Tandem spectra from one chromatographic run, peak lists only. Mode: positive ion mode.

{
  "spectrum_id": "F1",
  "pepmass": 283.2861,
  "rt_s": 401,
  "ms2": [[187.0753, 63], [189.0436, 70], [210.0655, 43], [213.0492, 100], [225.0417, 41], [226.0623, 45], [227.0469, 42], [236.0728, 70], [241.0756, 69], [255.0885, 41]]
}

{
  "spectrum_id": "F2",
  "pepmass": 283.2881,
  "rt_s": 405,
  "ms2": [[142.0701, 67], [149.0499, 71], [167.0793, 67], [173.0505, 76], [175.0698, 100], [189.0611, 76], [198.0552, 76], [211.0608, 82], [213.0770, 78], [228.0624, 76]]
}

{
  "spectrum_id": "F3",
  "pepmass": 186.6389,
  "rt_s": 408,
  "ms2": [[95.0229, 20], [102.1280, 40], [115.0538, 66], [116.0505, 100], [123.0422, 18], [129.0597, 25], [131.0514, 28], [141.0576, 20], [142.0701, 19], [168.0411, 19]]
}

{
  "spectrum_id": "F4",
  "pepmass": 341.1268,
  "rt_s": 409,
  "ms2": [[141.0727, 50], [149.0654, 42], [170.0559, 46], [185.0568, 55], [187.0579, 71], [188.0582, 93], [189.0523, 73], [203.0648, 100], [204.0706, 81], [284.1305, 33]]
}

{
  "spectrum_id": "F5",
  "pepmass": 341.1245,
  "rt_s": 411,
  "ms2": [[147.1101, 18], [158.0674, 26], [163.0323, 100], [187.0666, 32], [188.0669, 19], [191.0310, 55], [192.0593, 20], [203.0648, 20], [204.0797, 23], [205.0607, 24]]
}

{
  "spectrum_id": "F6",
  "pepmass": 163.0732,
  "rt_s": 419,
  "ms2": [[103.0349, 37], [115.0334, 100], [119.0734, 29], [125.1078, 32], [147.0408, 84]]
}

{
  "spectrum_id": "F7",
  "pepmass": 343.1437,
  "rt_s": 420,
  "ms2": [[99.0769, 33], [99.0832, 34], [109.0974, 29], [112.0894, 27], [149.0499, 43], [149.0809, 25], [163.0729, 46], [164.0720, 100], [171.1343, 46], [325.1202, 29]]
}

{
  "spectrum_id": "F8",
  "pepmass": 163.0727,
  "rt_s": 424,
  "ms2": [[98.9757, 50], [98.9821, 100], [98.9884, 93], [98.9947, 36], [125.0936, 43]]
}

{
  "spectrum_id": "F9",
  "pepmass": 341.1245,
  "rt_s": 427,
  "ms2": [[123.0351, 38], [125.0865, 68], [125.0936, 100], [125.1007, 60], [151.0648, 49], [151.0726, 49], [169.0470, 41], [169.0553, 45], [203.0648, 53], [203.0739, 40]]
}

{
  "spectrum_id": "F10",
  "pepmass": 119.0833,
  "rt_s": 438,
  "ms2": [[113.3233, 52], [113.3300, 100], [113.3368, 82], [113.3436, 36], [113.3503, 16], [113.3571, 13]]
}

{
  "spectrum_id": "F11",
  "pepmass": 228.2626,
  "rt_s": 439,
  "ms2": [[98.9568, 37], [98.9631, 44], [113.9393, 61], [116.9416, 54], [119.0180, 51], [151.0258, 37], [173.0171, 39], [189.0611, 66], [223.0549, 49], [228.2639, 100]]
}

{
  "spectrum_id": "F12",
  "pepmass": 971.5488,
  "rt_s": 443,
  "ms2": [[411.6503, 33], [411.6761, 43], [411.7534, 24], [649.8337, 22], [942.1592, 100], [942.1786, 24], [942.1982, 100], [942.2761, 31], [942.3151, 70], [971.5483, 78]]
}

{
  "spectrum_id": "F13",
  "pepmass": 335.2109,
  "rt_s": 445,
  "ms2": [[109.0974, 43], [127.1119, 28], [156.9836, 56], [157.0632, 49], [159.0911, 29], [169.0636, 35], [175.0698, 32], [185.0568, 100], [187.0666, 90], [203.0648, 93]]
}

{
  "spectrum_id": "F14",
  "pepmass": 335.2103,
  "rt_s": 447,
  "ms2": [[97.0581, 26], [97.0643, 34], [141.0651, 39], [163.0323, 54], [175.0614, 36], [185.0568, 100], [187.0666, 71], [189.0523, 39], [203.0648, 98], [215.0748, 34]]
}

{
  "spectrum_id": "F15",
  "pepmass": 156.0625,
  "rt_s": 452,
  "ms2": [[115.0470, 100], [115.0538, 95], [115.0606, 47]]
}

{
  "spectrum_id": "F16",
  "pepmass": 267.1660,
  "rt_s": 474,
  "ms2": [[102.1215, 88], [115.0402, 78], [116.0368, 54], [133.0364, 59], [157.1030, 68], [163.1459, 61], [167.1039, 66], [207.1121, 100], [224.0615, 73], [249.1490, 59]]
}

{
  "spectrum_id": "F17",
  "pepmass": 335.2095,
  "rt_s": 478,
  "ms2": [[97.0643, 54], [109.1041, 59], [137.0957, 56], [185.0482, 82], [185.0568, 100], [185.0655, 71], [187.0753, 63], [189.0436, 51], [199.0575, 59], [203.0648, 53]]
}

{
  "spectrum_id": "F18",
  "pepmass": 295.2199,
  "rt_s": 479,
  "ms2": [[95.0786, 71], [95.0848, 100], [95.0910, 84], [95.0972, 50], [107.0770, 66], [107.0836, 66], [107.0902, 43], [109.0974, 42], [115.9548, 44], [115.9616, 49]]
}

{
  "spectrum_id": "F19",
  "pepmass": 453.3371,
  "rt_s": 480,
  "ms2": [[95.0539, 26], [133.0950, 25], [160.0779, 26], [256.9990, 28], [257.0092, 27], [355.2284, 27], [411.6503, 100], [411.6761, 91], [411.7534, 56], [453.3350, 57]]
}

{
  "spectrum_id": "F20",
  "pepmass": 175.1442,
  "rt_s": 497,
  "ms2": [[114.9925, 54], [114.9993, 77], [115.0061, 38], [124.0870, 85], [124.0941, 100], [124.1012, 46]]
}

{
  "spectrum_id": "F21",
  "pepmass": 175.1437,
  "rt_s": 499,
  "ms2": [[105.0430, 86], [110.9560, 86], [118.0637, 79], [145.0989, 100]]
}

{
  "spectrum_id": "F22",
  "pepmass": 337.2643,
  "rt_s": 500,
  "ms2": [[129.0597, 41], [157.0552, 35], [160.0458, 30], [161.0758, 32], [161.1000, 43], [171.0762, 33], [177.0839, 30], [185.0482, 52], [187.0666, 100], [203.0648, 64]]
}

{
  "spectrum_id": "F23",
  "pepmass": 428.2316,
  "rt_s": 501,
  "ms2": [[102.1280, 15], [199.0037, 100], [200.9976, 28], [222.1737, 23], [410.2213, 67], [411.2252, 25], [411.6503, 39], [411.6761, 46], [411.7534, 31], [428.2302, 51]]
}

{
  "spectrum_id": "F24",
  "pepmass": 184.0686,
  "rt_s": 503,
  "ms2": [[97.9611, 29], [97.9674, 40], [97.9737, 20], [102.1280, 100], [116.9691, 35], [130.9569, 42]]
}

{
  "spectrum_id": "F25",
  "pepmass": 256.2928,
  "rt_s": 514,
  "ms2": [[97.0581, 48], [97.0643, 68], [115.0470, 68], [115.9753, 74], [116.9554, 68], [134.9698, 87], [159.9815, 77], [169.9731, 84], [189.9703, 58], [202.1066, 100]]
}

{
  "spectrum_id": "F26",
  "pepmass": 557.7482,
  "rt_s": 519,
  "ms2": [[102.1151, 92], [159.1151, 62], [295.2310, 57], [317.1649, 51], [343.2298, 99], [411.6503, 100], [411.6761, 83], [411.7534, 74], [417.3525, 43], [521.4055, 77]]
}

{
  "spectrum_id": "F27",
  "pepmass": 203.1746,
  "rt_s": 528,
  "ms2": [[105.0430, 56], [105.0690, 84], [116.0574, 79], [119.0803, 49], [127.0618, 56], [145.0759, 100], [145.0989, 51], [146.0721, 84]]
}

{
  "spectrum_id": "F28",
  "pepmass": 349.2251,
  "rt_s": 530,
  "ms2": [[95.0415, 51], [95.0477, 68], [107.0770, 73], [107.0836, 66], [109.1041, 66], [109.1107, 68], [147.1178, 58], [161.0839, 88], [161.0920, 100], [161.1000, 51]]
}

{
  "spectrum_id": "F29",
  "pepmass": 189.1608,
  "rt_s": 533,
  "ms2": [[125.0936, 43], [127.9725, 71], [128.9587, 93], [135.0363, 100], [144.0451, 86], [171.0263, 86]]
}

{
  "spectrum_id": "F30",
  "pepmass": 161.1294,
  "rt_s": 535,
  "ms2": [[107.7682, 100], [107.7748, 81], [125.1362, 75]]
}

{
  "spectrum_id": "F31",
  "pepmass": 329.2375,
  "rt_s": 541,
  "ms2": [[95.0786, 52], [95.0848, 75], [95.0910, 61], [107.0836, 62], [108.0849, 57], [109.0908, 56], [109.0974, 100], [109.1041, 85], [149.0111, 61], [149.0189, 59]]
}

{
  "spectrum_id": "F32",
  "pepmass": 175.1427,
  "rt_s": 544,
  "ms2": [[105.0430, 58], [105.0495, 100], [105.0560, 85], [117.0790, 54], [117.0859, 85], [117.0928, 65], [155.8797, 31]]
}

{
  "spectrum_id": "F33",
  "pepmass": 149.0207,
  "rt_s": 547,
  "ms2": [[98.9694, 59], [98.9757, 59], [98.9821, 31], [106.3685, 56], [106.3750, 100], [106.3816, 78], [106.3881, 31]]
}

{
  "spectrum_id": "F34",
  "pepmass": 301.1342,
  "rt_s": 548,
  "ms2": [[102.1280, 89], [105.0690, 89], [110.0614, 70], [150.0362, 94], [175.0362, 100], [175.0698, 54], [185.0482, 65], [187.0666, 70], [217.1007, 67], [220.0866, 60]]
}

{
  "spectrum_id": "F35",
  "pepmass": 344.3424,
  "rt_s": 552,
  "ms2": [[99.0010, 31], [102.0895, 100], [120.0943, 68], [126.0544, 37], [133.9683, 29], [136.0566, 32], [147.1101, 33], [167.0957, 34], [175.1203, 36], [342.3127, 37]]
}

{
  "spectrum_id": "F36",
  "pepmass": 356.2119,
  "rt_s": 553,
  "ms2": [[105.0625, 55], [105.0690, 85], [105.0756, 59], [140.0637, 86], [140.0712, 100], [140.0787, 64], [152.0577, 57], [152.0656, 61], [175.1371, 47], [175.1455, 41]]
}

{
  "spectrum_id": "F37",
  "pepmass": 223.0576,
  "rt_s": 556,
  "ms2": [[98.9505, 38], [98.9568, 39], [98.9631, 31], [102.1215, 30], [106.0739, 60], [122.0720, 36], [146.0644, 38], [190.9958, 100], [196.9752, 39], [207.0207, 97]]
}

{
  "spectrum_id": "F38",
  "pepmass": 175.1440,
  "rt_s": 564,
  "ms2": [[97.0643, 73], [97.0706, 90], [97.0768, 53], [100.0655, 60], [100.0718, 100], [100.0782, 77], [147.0023, 73], [147.0100, 87], [163.0729, 80], [163.0810, 57]]
}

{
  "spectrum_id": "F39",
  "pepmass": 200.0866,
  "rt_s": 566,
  "ms2": [[105.0430, 74], [105.0495, 100], [105.0560, 59], [196.1116, 33]]
}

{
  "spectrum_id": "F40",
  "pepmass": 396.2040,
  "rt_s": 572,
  "ms2": [[119.0872, 81], [119.0942, 100], [119.1011, 52], [121.0636, 50], [133.0583, 44], [156.9836, 46], [161.0517, 46], [339.0773, 54], [339.0890, 56], [396.2065, 57]]
}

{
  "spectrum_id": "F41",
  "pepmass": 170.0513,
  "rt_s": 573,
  "ms2": [[103.0607, 72], [105.0625, 100], [115.0470, 68], [117.0721, 62], [125.0155, 66], [140.0261, 38]]
}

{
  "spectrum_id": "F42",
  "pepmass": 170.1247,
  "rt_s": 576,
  "ms2": [[95.0353, 24], [95.0415, 55], [95.0477, 56], [95.0539, 24], [103.0607, 42], [105.0690, 100], [119.0872, 88], [129.0669, 44], [140.0261, 21], [159.0991, 22]]
}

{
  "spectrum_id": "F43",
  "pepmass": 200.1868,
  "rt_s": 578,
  "ms2": [[99.0389, 57], [99.0452, 70], [99.0516, 35], [104.0495, 59], [117.0721, 89], [126.0472, 65], [135.0363, 73], [138.0492, 89], [139.0284, 100], [155.8955, 32]]
}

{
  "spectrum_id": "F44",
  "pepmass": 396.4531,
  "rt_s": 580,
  "ms2": [[96.0845, 38], [105.0756, 55], [117.0653, 52], [119.0734, 52], [121.0636, 74], [123.1127, 52], [136.0344, 100], [147.0562, 45], [157.1109, 38], [284.1198, 44]]
}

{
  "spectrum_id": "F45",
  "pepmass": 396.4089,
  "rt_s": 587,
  "ms2": [[99.0832, 64], [99.0895, 57], [161.1242, 83], [167.0547, 62], [175.1455, 62], [192.0154, 72], [198.1357, 68], [208.1278, 100], [210.0287, 91], [366.2045, 72]]
}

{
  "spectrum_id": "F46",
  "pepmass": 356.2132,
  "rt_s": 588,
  "ms2": [[157.0950, 84], [157.1030, 76], [160.1101, 66], [197.1178, 79], [197.1268, 95], [213.1048, 64], [302.1679, 64], [302.1790, 100], [302.1900, 100], [302.2010, 66]]
}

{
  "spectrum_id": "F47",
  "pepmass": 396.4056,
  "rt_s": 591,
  "ms2": [[109.0709, 73], [109.0775, 71], [121.0846, 90], [121.0916, 88], [158.9790, 100], [158.9870, 73], [175.1455, 78], [175.1539, 100], [208.1095, 73], [227.1522, 83]]
}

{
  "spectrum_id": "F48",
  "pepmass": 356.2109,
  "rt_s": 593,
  "ms2": [[102.0895, 93], [105.0690, 66], [142.0550, 84], [147.1178, 84], [152.0969, 98], [157.0950, 70], [161.1000, 84], [163.0972, 73], [202.1247, 70], [356.2106, 100]]
}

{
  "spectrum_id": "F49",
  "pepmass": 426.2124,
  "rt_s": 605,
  "ms2": [[143.0483, 36], [157.1189, 38], [162.9756, 39], [170.9848, 42], [170.9931, 38], [258.9677, 42], [258.9779, 35], [411.6503, 58], [411.6761, 100], [411.7534, 100]]
}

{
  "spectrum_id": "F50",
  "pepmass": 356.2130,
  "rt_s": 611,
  "ms2": [[95.0724, 42], [95.0786, 59], [95.0848, 50], [105.0690, 91], [119.0872, 100], [147.1101, 48], [152.0264, 77], [154.0455, 87], [164.0638, 48], [175.1455, 87]]
}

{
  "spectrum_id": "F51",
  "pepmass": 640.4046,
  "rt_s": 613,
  "ms2": [[109.0974, 55], [109.1041, 45], [196.1205, 47], [196.1293, 60], [314.1860, 61], [314.1973, 69], [314.2085, 50], [411.6503, 72], [411.6761, 100], [411.7534, 47]]
}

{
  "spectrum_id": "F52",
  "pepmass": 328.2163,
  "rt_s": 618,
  "ms2": [[95.0848, 17], [95.0910, 14], [111.0631, 14], [121.0986, 13], [133.0950, 19], [138.0566, 14], [186.2163, 68], [211.1254, 14], [246.9785, 16], [326.3696, 100]]
}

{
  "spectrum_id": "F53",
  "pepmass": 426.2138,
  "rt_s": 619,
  "ms2": [[125.0936, 50], [152.0343, 78], [153.0304, 51], [163.9906, 43], [259.2949, 59], [366.1924, 57], [367.2018, 51], [411.6503, 100], [411.6761, 59], [411.7534, 82]]
}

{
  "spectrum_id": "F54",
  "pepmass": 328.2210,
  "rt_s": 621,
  "ms2": [[105.0625, 30], [111.0832, 27], [131.0805, 36], [147.1101, 27], [149.0189, 48], [174.0797, 32], [186.2077, 64], [187.2230, 24], [326.3008, 45], [326.3811, 100]]
}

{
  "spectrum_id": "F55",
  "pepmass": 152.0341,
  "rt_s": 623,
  "ms2": [[125.1505, 100]]
}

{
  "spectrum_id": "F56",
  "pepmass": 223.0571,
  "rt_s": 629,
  "ms2": [[95.0539, 100], [95.0601, 90], [119.0041, 56], [119.0110, 67], [135.9603, 62], [135.9677, 58], [190.9871, 60], [190.9958, 79], [191.0046, 54], [210.0195, 69]]
}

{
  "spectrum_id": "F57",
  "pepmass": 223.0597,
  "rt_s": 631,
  "ms2": [[107.0376, 23], [116.9210, 21], [116.9622, 16], [126.9616, 58], [130.9860, 24], [162.9675, 17], [190.9958, 100], [192.9758, 19], [193.9917, 31], [208.9991, 26]]
}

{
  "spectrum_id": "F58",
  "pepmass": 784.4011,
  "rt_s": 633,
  "ms2": [[184.0646, 42], [244.1223, 39], [335.0197, 100], [337.0222, 27], [377.2613, 34], [411.6503, 67], [411.6761, 73], [411.7534, 48], [649.8338, 45], [649.9633, 28]]
}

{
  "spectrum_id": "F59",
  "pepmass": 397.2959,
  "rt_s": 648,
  "ms2": [[95.0786, 57], [135.1175, 70], [135.1248, 57], [136.1159, 57], [171.1094, 58], [173.1090, 100], [173.1174, 84], [212.0400, 56], [393.3294, 64], [393.3420, 66]]
}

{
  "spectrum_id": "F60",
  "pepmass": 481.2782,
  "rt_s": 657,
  "ms2": [[110.0947, 31], [150.1373, 36], [185.9997, 23], [191.1012, 23], [205.9438, 33], [271.1052, 27], [355.2164, 100], [411.6503, 97], [411.6761, 79], [411.7534, 52]]
}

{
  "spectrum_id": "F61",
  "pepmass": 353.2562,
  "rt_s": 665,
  "ms2": [[95.0848, 53], [109.0974, 79], [109.1041, 100], [109.1107, 54], [131.0732, 54], [131.0805, 70], [152.0264, 66], [152.0343, 79], [152.0421, 57], [225.0132, 61]]
}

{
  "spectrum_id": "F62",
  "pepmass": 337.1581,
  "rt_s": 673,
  "ms2": [[116.0300, 100], [156.9836, 77], [156.9916, 88], [158.9710, 75], [158.9790, 85], [167.9918, 88], [174.9522, 77], [176.9487, 77], [184.9964, 90], [185.0050, 96]]
}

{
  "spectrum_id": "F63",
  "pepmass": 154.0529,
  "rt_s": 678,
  "ms2": [[139.6356, 100]]
}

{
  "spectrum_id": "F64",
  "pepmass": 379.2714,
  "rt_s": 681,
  "ms2": [[96.0782, 46], [96.0845, 59], [105.0625, 82], [105.0690, 100], [105.0756, 61], [135.1101, 49], [159.1151, 61], [183.1008, 67], [183.1095, 78], [203.1825, 58]]
}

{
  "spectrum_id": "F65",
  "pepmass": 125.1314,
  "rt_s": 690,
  "ms2": [[125.0936, 100]]
}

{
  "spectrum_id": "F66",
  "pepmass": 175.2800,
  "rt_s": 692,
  "ms2": [[95.0724, 18], [95.0786, 40], [95.0848, 36], [95.0910, 18], [105.0690, 100], [116.9828, 36], [119.0803, 38], [146.0644, 44]]
}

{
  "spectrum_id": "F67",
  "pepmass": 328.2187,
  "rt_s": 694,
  "ms2": [[97.0643, 94], [97.0956, 91], [97.1019, 79], [105.0690, 100], [138.0865, 79], [145.0759, 88], [173.1591, 85], [173.1675, 94], [199.1023, 94], [218.8541, 91]]
}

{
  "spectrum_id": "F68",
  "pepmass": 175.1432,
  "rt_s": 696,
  "ms2": [[125.1505, 100]]
}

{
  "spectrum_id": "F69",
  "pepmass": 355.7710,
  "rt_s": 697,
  "ms2": [[95.0786, 85], [95.0848, 92], [97.1019, 64], [105.0690, 87], [105.0756, 70], [121.0986, 100], [121.1056, 94], [125.0936, 72], [175.1371, 77], [175.1455, 73]]
}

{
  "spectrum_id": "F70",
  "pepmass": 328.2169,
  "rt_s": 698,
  "ms2": [[161.1000, 39], [163.1378, 68], [200.8446, 100], [222.0507, 61], [224.8893, 56], [228.0528, 32], [234.1544, 49], [326.3811, 71]]
}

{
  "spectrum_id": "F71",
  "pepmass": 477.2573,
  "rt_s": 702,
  "ms2": [[169.0223, 65], [181.0271, 52], [183.0235, 49], [395.1831, 75], [395.1958, 98], [395.2084, 81], [411.6503, 100], [411.6761, 100], [413.2239, 72], [413.2368, 59]]
}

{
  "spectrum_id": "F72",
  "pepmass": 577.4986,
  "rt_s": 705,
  "ms2": [[95.0724, 59], [95.0786, 92], [95.0848, 77], [180.1054, 37], [304.0255, 37], [340.3766, 37], [411.6503, 92], [411.6761, 100], [411.7534, 46], [577.4954, 68]]
}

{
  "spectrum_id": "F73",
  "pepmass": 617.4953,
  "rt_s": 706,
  "ms2": [[95.0848, 35], [225.0513, 31], [314.2761, 32], [339.2527, 43], [339.2644, 57], [339.2761, 38], [411.6503, 100], [411.6761, 70], [411.7534, 53], [617.4949, 80]]
}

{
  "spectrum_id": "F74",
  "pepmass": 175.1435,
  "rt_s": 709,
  "ms2": [[95.0415, 76], [95.0477, 76], [95.0848, 62], [103.0349, 92], [105.0690, 73], [107.0771, 84], [117.0721, 100], [128.0875, 86], [130.0717, 89], [131.0805, 65]]
}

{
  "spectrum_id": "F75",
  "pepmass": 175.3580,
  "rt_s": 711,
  "ms2": [[95.0786, 28], [95.0848, 38], [95.0910, 29], [103.0543, 32], [104.0560, 22], [105.0690, 100], [117.0721, 34], [118.0706, 16], [119.0803, 24], [121.0986, 17]]
}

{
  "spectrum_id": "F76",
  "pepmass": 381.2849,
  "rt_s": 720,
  "ms2": [[95.0786, 80], [95.0848, 100], [119.0803, 71], [122.1000, 63], [126.0972, 85], [139.9961, 61], [160.9953, 78], [173.1341, 78], [179.1691, 66], [201.1507, 59]]
}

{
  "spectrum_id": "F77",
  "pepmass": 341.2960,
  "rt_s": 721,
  "ms2": [[95.0786, 41], [95.0848, 41], [97.0894, 39], [97.0956, 92], [97.1019, 100], [97.1081, 59], [174.9354, 39], [174.9438, 46], [174.9522, 47], [174.9606, 43]]
}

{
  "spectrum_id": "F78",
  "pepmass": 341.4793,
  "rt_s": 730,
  "ms2": [[95.0724, 50], [95.0786, 99], [95.0848, 100], [95.0910, 58], [96.0782, 31], [96.0845, 43], [96.0907, 27], [109.0974, 50], [109.1041, 54], [154.1322, 32]]
}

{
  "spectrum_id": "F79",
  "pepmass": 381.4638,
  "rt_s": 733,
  "ms2": [[107.1033, 35], [123.1056, 37], [156.9836, 60], [157.0950, 48], [159.1071, 44], [159.1392, 44], [174.1467, 37], [195.1167, 37], [214.0143, 100], [216.0072, 64]]
}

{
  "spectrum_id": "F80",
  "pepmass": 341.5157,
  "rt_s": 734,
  "ms2": [[95.0786, 32], [95.0848, 40], [95.0910, 27], [102.1280, 31], [131.0805, 35], [162.9756, 100], [168.0000, 48], [174.9522, 40], [192.9670, 52], [240.2480, 34]]
}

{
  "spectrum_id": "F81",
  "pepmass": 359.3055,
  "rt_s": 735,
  "ms2": [[95.0786, 85], [95.0848, 100], [107.0836, 87], [107.0902, 66], [121.0916, 64], [121.0986, 62], [135.1101, 62], [135.1175, 62], [201.0336, 66], [201.0426, 61]]
}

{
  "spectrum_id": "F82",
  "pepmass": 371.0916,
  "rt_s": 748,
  "ms2": [[95.0848, 21], [102.1280, 34], [119.0803, 35], [137.1254, 18], [141.1179, 21], [175.1455, 49], [188.0407, 22], [266.9904, 100], [267.9876, 19], [279.1531, 22]]
}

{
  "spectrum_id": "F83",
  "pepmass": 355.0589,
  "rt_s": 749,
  "ms2": [[105.0625, 82], [109.1041, 79], [119.0803, 87], [129.0525, 84], [163.1459, 68], [182.0711, 68], [225.0417, 79], [255.1088, 100], [257.0092, 84], [303.0075, 74]]
}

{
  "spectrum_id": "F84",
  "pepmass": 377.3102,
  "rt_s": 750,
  "ms2": [[95.0786, 76], [95.0848, 77], [105.0690, 48], [109.1041, 48], [133.0950, 59], [175.1455, 99], [176.1387, 42], [225.1561, 43], [238.1656, 43], [252.1756, 100]]
}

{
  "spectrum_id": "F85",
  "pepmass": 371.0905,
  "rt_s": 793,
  "ms2": [[95.0848, 56], [102.1280, 100], [107.0442, 60], [113.0598, 67], [145.1065, 91], [151.1038, 81], [158.0993, 56], [170.0311, 56], [284.9983, 84], [368.4198, 60]]
}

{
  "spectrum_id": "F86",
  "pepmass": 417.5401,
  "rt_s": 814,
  "ms2": [[95.0848, 27], [156.9836, 68], [158.9790, 41], [160.1181, 26], [241.0362, 55], [401.9283, 27], [411.6503, 97], [411.6761, 100], [411.7534, 83], [413.3401, 37]]
}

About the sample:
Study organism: Fungi
MS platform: micrOTOF
Preparation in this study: Crude extracts of fungal pure cultures analysed by UPLC-HR-ESI-MS/MS on a micrOTOF instrument.
Setting: root endosphere of plants, Europe
Method: UPLC-HR-ESI-MS/MS micrOTOF
Material: crude extract of pure culture
Project: Metabolomics-based chemotaxonomy of root endophytic fungi - UPLC-HR-ESI-MS/MS dataset
Tags: Endophytes, Fungi
Accession: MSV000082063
